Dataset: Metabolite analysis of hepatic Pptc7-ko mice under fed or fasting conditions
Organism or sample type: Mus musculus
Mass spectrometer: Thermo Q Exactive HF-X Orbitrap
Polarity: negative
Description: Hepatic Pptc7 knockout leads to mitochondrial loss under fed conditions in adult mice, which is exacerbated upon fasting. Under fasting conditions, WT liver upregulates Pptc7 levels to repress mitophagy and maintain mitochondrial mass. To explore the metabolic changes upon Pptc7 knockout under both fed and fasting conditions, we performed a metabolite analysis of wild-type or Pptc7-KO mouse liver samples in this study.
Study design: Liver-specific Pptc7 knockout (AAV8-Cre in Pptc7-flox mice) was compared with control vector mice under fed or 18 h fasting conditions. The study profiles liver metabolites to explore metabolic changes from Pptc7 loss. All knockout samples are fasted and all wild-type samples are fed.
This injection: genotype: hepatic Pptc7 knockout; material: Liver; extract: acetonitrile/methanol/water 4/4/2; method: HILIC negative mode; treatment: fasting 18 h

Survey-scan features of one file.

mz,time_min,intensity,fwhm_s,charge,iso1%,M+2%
220.7979,7.79,7.5e5,4,-,-,-
147.0806,7.79,6.7e5,5,-,-,-
179.0552,7.80,5.9e6,4,1,8,-
87.0078,7.80,4.6e6,5,-,-,-
243.9676,7.80,4.5e6,6,1,13,-
186.0448,7.80,3.9e6,4,-,-,-
222.0107,7.80,2.9e6,4,-,-,-
277.0238,7.80,2.9e6,5,1,9,-
307.0345,7.80,2.7e6,5,-,-,-
313.0513,7.80,2.1e6,4,-,-,-
88.8175,7.80,1.9e6,3,-,-,-
217.0112,7.80,1.9e6,4,-,-,-
262.9893,7.80,1.7e6,11,-,-,-
871.6904,7.80,1.4e6,4,1,48,26
500.2777,7.80,1.2e6,4,1,26,-
82.0287,7.80,9.0e5,11,-,-,-
111.0189,7.80,8.8e5,8,-,-,-
612.3875,7.80,8.7e5,5,-,-,-
389.0376,7.80,8.1e5,5,-,-,-
88.5948,7.80,7.4e5,5,-,-,-
261.0463,7.81,2.2e6,6,-,-,-
584.3568,7.81,2.1e6,4,1,26,-
291.0569,7.81,1.8e6,6,1,17,-
251.2013,7.81,1.1e6,3,-,-,-
283.0407,7.81,8.6e5,6,-,-,-
419.0479,7.81,8.5e5,4,-,-,-
146.9819,7.81,8.1e5,9,-,-,-
326.0049,7.81,7.7e5,6,-,-,-
602.3463,7.82,9.6e5,6,-,-,-
478.2936,7.83,2.2e6,4,1,30,-
225.1855,7.83,1.5e6,4,1,16,-
227.2011,7.84,3.0e6,3,1,15,-
476.2778,7.85,1.1e6,5,1,28,-
223.1698,7.85,7.1e5,3,-,-,-
452.2779,7.87,5.8e6,3,1,22,5
582.3774,7.87,4.1e6,7,1,29,8
761.5812,7.88,4.6e6,3,1,44,13
114.0298,7.88,2.7e6,5,-,-,-
97.0033,7.88,2.0e6,5,-,-,-
580.3623,7.88,1.7e6,8,1,40,-
128.0343,7.88,1.5e6,34,-,-,-
508.3403,7.88,1.2e6,6,1,37,-
239.0393,7.88,1.2e6,5,-,-,-
687.5440,7.88,1.2e6,3,1,48,-
578.3461,7.89,4.5e6,5,1,31,-
220.0318,7.89,2.6e6,4,1,5,-
619.2885,7.89,2.4e6,4,1,31,8
94.9795,7.89,2.0e6,3,-,-,-
283.0779,7.89,1.9e6,14,1,11,-
111.0077,7.89,1.5e6,19,-,-,-
504.3094,7.89,1.4e6,5,1,26,-
232.9791,7.89,7.1e5,5,-,-,-
199.1696,7.91,1.3e6,4,1,16,-
636.3489,7.91,1.0e6,3,1,30,-
158.9381,7.91,8.6e5,6,-,-,-
557.3205,7.91,7.1e5,3,-,-,-
143.9904,7.92,2.8e6,8,-,-,-
223.0195,7.93,3.7e6,8,-,-,-
94.9795,7.93,2.0e6,5,-,-,-
170.9960,7.93,1.7e6,5,-,-,-
248.9729,7.93,1.7e6,411,-,-,-
140.9075,7.93,1.4e6,5,-,-,-
305.0228,7.93,9.9e5,8,-,-,-
283.0282,7.93,9.7e5,8,1,20,-
140.9858,7.93,7.6e5,5,-,-,-
313.9306,7.94,1.9e6,3,-,-,-
299.0058,7.94,1.8e6,8,1,10,-
232.9242,7.94,1.6e6,7,-,-,-
68.0131,7.94,1.4e6,46,-,-,-
218.0058,7.94,1.3e6,10,1,20,-
89.0075,7.94,7.9e5,10,-,-,-
184.0094,7.94,6.4e5,9,-,-,-
126.9040,7.94,5.8e5,10,-,-,-
235.9532,7.95,4.5e6,4,-,-,-
144.8653,7.95,3.0e6,2,-,-,-
217.8776,7.95,2.2e6,2,-,-,-
286.9116,7.95,1.6e6,3,-,-,-
146.8624,7.95,1.6e6,2,-,-,-
194.8527,7.95,1.2e6,2,-,-,-
626.3458,7.95,1.1e6,3,1,43,-
130.9911,7.95,1.1e6,5,-,-,-
225.9260,7.95,7.5e5,2,-,-,-
288.9086,7.95,7.1e5,2,-,-,-
259.8159,7.96,5.1e6,2,-,-,-
189.8609,7.96,4.5e6,2,-,-,-
243.8989,7.96,4.2e6,2,-,-,-
191.8574,7.96,3.3e6,2,-,-,-
216.8799,7.96,2.6e6,2,-,-,-
245.8944,7.96,1.7e6,2,-,-,-
187.8602,7.96,1.5e6,3,-,-,-
193.8533,7.96,1.5e6,2,-,-,-
218.8758,7.96,1.4e6,2,-,-,-
219.8446,7.96,1.4e6,2,-,-,-
256.8214,7.96,1.0e6,2,-,-,-
221.8419,7.96,1.0e6,2,-,-,-
258.8187,7.96,9.9e5,2,-,-,-
170.8323,7.96,9.1e5,3,-,-,-
253.8265,7.96,9.1e5,2,-,-,-
141.1229,7.96,8.1e5,6,-,-,-
172.8294,7.96,6.4e5,3,-,-,-
244.8967,7.96,6.3e5,2,-,-,-
155.8647,7.96,2.4e6,4,-,-,-
602.3461,7.96,1.9e6,4,1,39,-
174.8386,7.96,9.2e5,3,-,-,-
172.8417,7.96,8.9e5,3,-,-,-
96.9687,7.96,8.3e5,3,-,-,-
210.1492,7.96,7.2e5,3,-,-,-
528.3091,7.96,7.0e5,3,-,-,-
112.9868,7.97,5.8e6,4,1,5,-
111.0077,7.97,5.0e6,4,-,-,-
186.9239,7.97,3.7e6,3,-,-,-
164.8385,7.97,3.1e6,4,-,-,-
135.8938,7.97,2.6e6,3,-,-,-
415.1968,7.97,1.8e6,3,1,20,-
175.0240,7.97,1.7e6,6,-,-,-
258.0554,7.97,1.6e6,3,-,-,-
166.8348,7.97,1.5e6,4,-,-,-
174.0763,7.97,1.5e6,3,-,-,-
137.8909,7.97,1.0e6,3,-,-,-
83.0128,7.97,9.9e5,5,-,-,-
206.9740,7.97,9.4e5,3,-,-,-
261.0546,7.97,9.2e5,3,-,-,-
193.8147,7.97,7.9e5,3,-,-,-
127.0007,7.97,7.0e5,4,-,-,-
119.9459,7.98,4.8e6,12,-,-,-
159.9046,7.98,3.1e6,3,-,-,-
128.8911,7.98,2.1e6,2,-,-,-
215.0322,7.98,1.5e6,5,-,-,-
158.8458,7.98,1.5e6,4,-,-,-
132.8992,7.98,1.4e6,3,-,-,-
190.0713,7.98,9.3e5,3,-,-,-
213.1127,7.98,8.2e5,5,-,-,-
168.8313,7.98,6.8e5,4,-,-,-
274.0930,7.98,6.3e5,3,-,-,-
431.1918,7.98,5.9e5,2,-,-,-
89.0770,8.00,9.9e5,9,-,-,-
556.3182,8.00,8.6e5,3,-,-,-
506.3246,8.00,7.6e5,4,1,27,-
152.8827,8.00,6.3e5,7,-,-,-
619.2886,8.01,1.4e6,6,1,31,-
194.9549,8.01,7.4e5,9,-,-,-
554.3016,8.03,5.8e6,3,1,30,32
504.3093,8.03,3.0e6,3,1,24,-
144.0656,8.03,1.4e6,5,-,-,-
327.2327,8.03,1.0e6,6,1,29,-
170.9103,8.03,7.4e5,7,-,-,-
125.0000,8.03,6.9e5,4,-,-,-
114.9193,8.03,6.8e5,2,-,-,-
530.3016,8.03,4.9e6,4,1,28,32
144.8687,8.03,1.4e6,6,-,-,-
146.8657,8.03,1.4e6,7,-,-,-
168.9132,8.03,1.2e6,7,-,-,-
171.0766,8.03,1.2e6,5,-,-,-
110.8979,8.03,1.1e6,7,-,-,-
172.0971,8.03,8.1e5,6,-,-,-
158.0813,8.03,6.7e5,6,-,-,-
158.9091,8.04,4.6e6,5,-,-,-
136.8620,8.04,4.3e6,6,-,-,-
142.0500,8.04,4.2e6,4,1,7,-
94.9894,8.04,2.7e6,5,-,-,-
145.0608,8.04,2.5e6,4,-,-,-
128.8911,8.04,2.2e6,4,1,14,107
96.9210,8.04,2.1e6,7,-,-,-
96.9865,8.04,1.1e6,5,-,-,-
160.9066,8.04,1.0e6,5,-,-,-
116.0342,8.04,9.2e5,6,-,-,-
139.8960,8.04,9.1e5,5,-,-,-
131.0340,8.04,7.6e5,5,-,-,-
187.0968,8.04,7.6e5,5,-,-,-
152.9357,8.04,6.7e5,7,-,-,-
117.0183,8.05,2.9e6,4,-,-,-
112.9214,8.05,2.2e6,5,-,-,-
108.9009,8.05,1.6e6,6,-,-,-
138.8592,8.05,7.2e5,6,-,-,-
145.0496,8.05,6.3e5,4,-,-,-
232.9242,8.06,4.4e6,5,-,-,-
602.3023,8.06,8.0e5,3,1,32,38
114.9195,8.06,7.9e5,4,-,-,-
286.9117,8.07,4.9e6,5,-,-,-
599.3202,8.07,2.4e6,3,-,-,-
288.9086,8.07,2.2e6,6,-,-,-
578.3019,8.07,1.5e6,2,-,-,-
211.9299,8.07,1.2e6,9,-,-,-
212.9276,8.07,1.1e6,6,-,-,-
151.0252,8.07,9.9e5,6,-,-,-
176.9802,8.07,9.8e5,9,-,-,-
528.3091,8.07,9.3e5,3,1,29,-
287.9111,8.07,8.3e5,7,-,-,-
297.2432,8.07,8.1e5,6,-,-,-
233.9237,8.07,7.5e5,7,-,-,-
194.9052,8.07,6.8e5,12,-,-,-
164.8354,8.08,6.0e6,9,-,-,-
135.8938,8.08,4.3e6,2,-,-,-
558.3335,8.08,4.1e6,3,1,26,28
132.9533,8.08,2.9e6,8,-,-,-
118.9685,8.08,2.7e6,9,-,-,-
192.9578,8.08,2.1e6,9,-,-,-
191.0190,8.08,2.0e6,3,-,-,-
121.9430,8.08,1.7e6,6,-,-,-
137.8909,8.08,1.4e6,3,-,-,-
261.0548,8.08,1.3e6,2,-,-,-
159.0290,8.08,1.3e6,2,-,-,-
602.3462,8.08,1.3e6,3,1,40,-
556.3183,8.08,1.1e6,4,-,-,-
335.1346,8.08,1.1e6,2,-,-,-
137.9856,8.08,1.0e6,3,-,-,-
186.9240,8.08,9.7e5,2,-,-,-
188.0920,8.08,8.4e5,2,-,-,-
115.0026,8.08,7.7e5,5,-,-,-
233.0298,8.08,6.9e5,3,-,-,-
147.0289,8.08,6.7e5,3,-,-,-
226.7740,8.08,6.3e5,3,-,-,-
84.9502,8.09,4.9e6,3,-,-,-
153.8676,8.09,4.8e6,3,-,-,-
71.0128,8.09,4.7e6,3,-,-,-
226.0118,8.09,4.6e6,5,-,-,-
256.0590,8.09,4.6e6,3,1,9,53
155.8647,8.09,3.1e6,3,-,-,-
254.0797,8.09,3.0e6,2,-,-,-
145.0133,8.09,2.5e6,3,-,-,-
135.9700,8.09,2.1e6,19,-,-,-
132.8992,8.09,1.9e6,3,-,-,-
189.8610,8.09,1.4e6,2,-,-,-
258.0747,8.09,1.4e6,2,-,-,-
172.8416,8.09,1.4e6,2,-,-,-
174.8386,8.09,1.4e6,2,-,-,-
88.0394,8.09,1.3e6,12,-,-,-
228.0088,8.09,1.3e6,6,-,-,-
98.9480,8.09,1.3e6,10,-,-,-
124.9870,8.09,1.1e6,5,-,-,-
85.0284,8.09,1.1e6,4,-,-,-
115.0390,8.09,1.0e6,4,-,-,-
101.0234,8.09,1.0e6,8,-,-,-
96.9687,8.09,9.6e5,3,-,-,-
191.8577,8.09,9.6e5,2,-,-,-
256.0764,8.09,9.1e5,2,-,-,-
146.0813,8.09,8.4e5,2,-,-,-
119.9750,8.09,7.6e5,4,-,-,-
193.8148,8.09,7.6e5,2,-,-,-
170.8323,8.09,7.1e5,3,-,-,-
122.9747,8.09,6.2e5,3,-,-,-
190.8585,8.10,5.1e6,3,-,-,-
192.8556,8.10,3.2e6,3,-,-,-
144.8654,8.10,1.1e6,3,-,-,-
171.8306,8.10,8.7e5,3,-,-,-
126.9040,8.10,8.3e5,24,-,-,-
258.8187,8.10,7.9e5,3,-,-,-
146.8624,8.10,6.2e5,3,-,-,-
253.8264,8.10,6.0e5,3,-,-,-
580.3619,8.11,5.7e6,3,1,28,-
506.3248,8.11,2.3e6,3,1,30,-
116.9275,8.11,1.2e6,8,-,-,-
187.8602,8.11,8.7e5,3,-,-,-
130.9911,8.11,8.3e5,11,-,-,-
217.8777,8.11,7.1e5,2,-,-,-
123.9010,8.11,1.5e6,12,-,-,-
292.9437,8.11,7.7e5,7,-,-,-
269.2119,8.11,6.1e5,12,-,-,-
271.2277,8.11,5.8e5,4,-,-,-
504.3094,8.12,5.2e6,3,1,29,-
568.3617,8.12,8.8e5,4,1,29,-
281.0987,8.13,1.9e6,5,1,11,-
619.2890,8.13,1.1e6,3,1,32,-
171.0266,8.13,8.9e5,14,-,-,-
190.0350,8.13,6.7e5,7,-,-,-
599.3201,8.14,2.9e6,3,1,30,8
636.3493,8.14,2.2e6,3,1,34,-
283.0779,8.14,1.8e6,6,-,-,-
557.3207,8.14,1.7e6,3,1,31,-
537.3307,8.14,1.2e6,3,1,30,-
125.8991,8.14,6.1e5,19,-,-,-
253.0310,8.15,1.8e6,7,-,-,-
540.3307,8.15,1.0e6,4,1,26,-
112.9845,8.16,3.1e6,35,-,-,-
552.3306,8.16,2.1e6,3,1,29,-
84.9501,8.16,1.7e6,10,-,-,-
158.9382,8.16,1.7e6,10,-,-,-
140.9851,8.16,8.7e5,5,-,-,-
478.2935,8.16,7.4e5,3,1,29,-
162.9815,8.16,6.2e5,43,-,-,-
155.8732,8.17,1.1e6,16,-,-,-
141.1264,8.17,7.4e5,2,-,-,-
140.9073,8.18,1.6e6,3,-,-,-
146.8494,8.18,9.9e5,3,-,-,-
169.9280,8.18,6.9e5,60,-,-,-
290.9448,8.18,6.2e5,10,1,21,-
246.0744,8.19,3.3e6,5,1,11,-
147.0441,8.19,1.6e6,7,1,9,-
141.1231,8.19,1.0e6,3,-,-,-
322.0605,8.19,7.0e5,5,-,-,-
147.0790,8.19,6.7e5,3,-,-,-
249.0489,8.19,5.9e5,7,-,-,-
130.0499,8.20,1.1e6,10,-,-,-
141.0458,8.20,6.4e5,15,-,-,-
124.0006,8.23,1.1e6,33,-,-,-
80.9641,8.24,2.1e6,2,-,-,-
140.9850,8.24,8.1e5,4,-,-,-
110.9747,8.25,1.1e6,4,-,-,-
313.9307,8.28,2.3e6,62,-,-,-
98.9480,8.28,1.1e6,36,-,-,-
99.0076,8.29,1.1e6,3,-,-,-
524.2991,8.29,8.8e5,5,1,29,-
199.0969,8.31,1.7e6,4,1,14,-
129.0183,8.32,1.2e6,2,-,-,-
140.9848,8.34,7.1e5,5,-,-,-
119.9459,8.36,1.6e6,12,-,-,-
140.9073,8.36,1.5e6,8,-,-,-
99.0077,8.36,1.5e6,6,-,-,-
141.1231,8.36,9.9e5,8,-,-,-
146.8493,8.36,7.9e5,8,-,-,-
129.0184,8.37,1.3e6,26,1,8,-
208.9340,8.37,2.9e6,8,-,-,-
226.0747,8.37,2.8e6,5,1,4,4
283.1636,8.37,2.1e6,4,1,13,-
187.0968,8.37,1.9e6,4,-,-,-
272.0988,8.37,1.5e6,5,1,14,11
210.9310,8.37,1.3e6,7,-,-,-
188.0452,8.37,1.0e6,5,-,-,-
130.9562,8.37,9.9e5,5,-,-,-
131.0837,8.37,8.4e5,7,-,-,-
294.0933,8.37,7.3e5,6,-,-,-
370.0792,8.37,6.9e5,5,1,13,-
288.0763,8.38,2.5e6,5,1,12,-
215.0644,8.38,1.3e6,5,1,9,-
124.0064,8.38,1.1e6,4,-,-,-
304.0522,8.38,7.6e5,5,-,-,-
359.1497,8.38,6.7e5,5,1,16,-
141.1265,8.38,5.8e5,4,-,-,-
296.6167,8.40,8.7e5,5,2,41,-
99.0077,8.41,1.4e6,4,-,-,-
68.0131,8.46,1.2e6,101,-,-,-
120.0373,8.47,1.4e6,29,-,-,-
99.0077,8.47,1.3e6,3,-,-,-
124.0064,8.49,1.7e6,3,-,-,-
79.9563,8.50,1.4e6,5,-,-,-
84.9501,8.50,1.4e6,24,-,-,-
218.1029,8.50,6.2e5,4,-,-,-
285.0855,8.53,1.3e6,5,1,14,-
116.0495,8.53,8.6e5,5,-,-,-
296.6167,8.54,2.0e6,4,2,23,-
282.0841,8.54,1.9e6,5,1,10,-
99.0077,8.54,1.2e6,2,-,-,-
131.0340,8.55,8.2e5,20,-,-,-
140.9852,8.57,8.8e5,3,-,-,-
226.0747,8.58,7.5e5,7,-,-,-
184.0094,8.58,7.3e5,84,-,-,-
128.0344,8.59,2.4e6,5,-,-,-
288.0764,8.59,2.0e6,4,1,11,-
253.0310,8.59,1.5e6,7,-,-,-
129.9902,8.59,1.5e6,4,-,-,-
130.1814,8.59,1.0e6,5,-,-,-
99.0077,8.59,1.0e6,3,-,-,-
272.0988,8.59,7.9e5,4,1,24,16
215.0644,8.59,7.3e5,6,-,-,-
370.0792,8.59,6.5e5,4,-,-,-
143.9904,8.60,3.2e6,99,-,-,-
116.0244,8.60,2.2e6,32,-,-,-
140.9074,8.60,2.1e6,5,-,-,-
141.1233,8.60,1.4e6,7,-,-,-
234.9754,8.60,1.3e6,59,-,-,-
146.8493,8.60,1.2e6,6,-,-,-
147.0792,8.60,7.8e5,7,-,-,-
140.9867,8.62,7.5e5,4,-,-,-
235.9732,8.63,4.6e6,45,-,-,-
167.9309,8.63,1.8e6,62,-,-,-
621.3345,8.63,9.4e5,5,1,35,14
317.9763,8.63,7.5e5,36,-,-,-
123.9010,8.64,1.1e6,27,-,-,-
120.0373,8.65,1.3e6,2,-,-,-
79.9563,8.66,1.7e6,7,-,-,-
111.9462,8.66,6.1e5,7,-,-,-
99.0077,8.67,1.0e6,7,-,-,-
147.9620,8.68,8.0e5,60,-,-,-
127.0003,8.69,2.9e6,38,-,-,-
140.9843,8.71,6.9e5,6,-,-,-
124.0064,8.72,1.9e6,7,-,-,-
199.0370,8.73,2.8e6,6,1,7,-
140.9850,8.74,1.0e6,7,-,-,-
148.9692,8.77,1.2e6,61,-,-,-
124.0006,8.78,8.1e5,33,-,-,-
120.0372,8.79,1.3e6,5,-,-,-
189.0397,8.79,5.9e5,4,-,-,-
99.0077,8.85,1.0e6,5,-,-,-
85.0033,8.86,1.1e6,20,-,-,-
230.0463,8.87,1.4e6,6,1,7,-
217.0477,8.88,2.9e6,12,1,8,34
244.0670,8.89,3.8e6,13,1,7,3
199.0370,8.89,1.8e6,4,1,6,-
160.0607,8.89,7.4e5,5,-,-,-
84.9501,8.93,1.3e6,9,-,-,-
140.9844,8.93,8.7e5,5,-,-,-
116.0244,8.94,2.1e6,9,-,-,-
140.9067,8.96,1.5e6,5,-,-,-
141.1236,8.96,1.4e6,5,-,-,-
147.0794,8.96,7.3e5,5,-,-,-
143.0202,8.97,1.5e6,99,-,-,-
116.0342,8.98,7.7e5,11,-,-,-
299.0059,8.99,5.7e6,56,-,-,-
223.0195,8.99,5.2e6,91,-,-,-
203.0224,8.99,3.1e6,57,-,-,-
